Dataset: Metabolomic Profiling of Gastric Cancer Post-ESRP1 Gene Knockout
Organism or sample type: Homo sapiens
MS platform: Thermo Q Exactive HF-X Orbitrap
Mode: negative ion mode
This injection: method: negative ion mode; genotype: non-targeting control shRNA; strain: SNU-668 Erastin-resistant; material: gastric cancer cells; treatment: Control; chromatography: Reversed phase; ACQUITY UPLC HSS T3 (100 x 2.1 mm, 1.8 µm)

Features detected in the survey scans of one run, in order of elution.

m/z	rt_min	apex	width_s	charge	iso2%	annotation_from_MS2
94.924	6.43	1.5e7	4	-	-
116.920	6.43	9.1e6	6	-	-
132.899	6.43	5.9e6	9	-	-
285.243	6.43	5.5e6	3	1	-
100.932	6.44	1.8e7	8	-	-
181.837	6.47	3.8e6	14	-	-
94.924	6.48	1.7e7	4	-	-
112.985	6.48	8.3e6	6	-	-
209.948	6.48	5.6e6	13	-	-
179.840	6.48	3.9e6	17	-	-
464.314	6.48	6.8e6	3	1	-	C23H47NO6P-
299.259	6.49	1.4e7	2	1	-	C18H35O3-
485.282	6.50	1.9e7	6	1	5
158.975	6.51	1.1e8	19	-	-
132.922	6.51	1.7e7	56	-	-
121.943	6.51	1.1e7	24	-	-
442.089	6.51	5.5e6	4	1	78
174.839	6.51	5.2e6	6	-	-
219.891	6.51	4.7e6	11	-	-
172.842	6.51	4.5e6	10	-	-
221.888	6.51	4.3e6	11	-	-
115.920	6.52	7.5e7	56	1	1
159.975	6.52	1.2e7	55	1	-
82.971	6.52	1.0e7	4	-	-
281.248	6.52	4.8e6	3	1	-
113.925	6.52	4.1e6	20	-	-
112.985	6.54	8.9e6	5	-	-
99.925	6.54	8.7e6	12	-	-
80.974	6.55	2.8e7	5	-	-
80.916	6.56	7.3e6	10	-	-
116.920	6.56	7.1e6	2	-	-
102.956	6.57	9.7e6	27	-	-
96.921	6.57	4.0e6	74	-	-
92.927	6.58	3.0e7	40	-	-
102.956	6.60	9.6e6	3	-	-
112.985	6.61	8.4e6	5	-	-
80.916	6.66	7.0e6	7	-	-
80.974	6.72	3.3e7	11	-	-
102.956	6.74	1.0e7	4	-	-
89.023	6.74	8.2e6	2	-	-
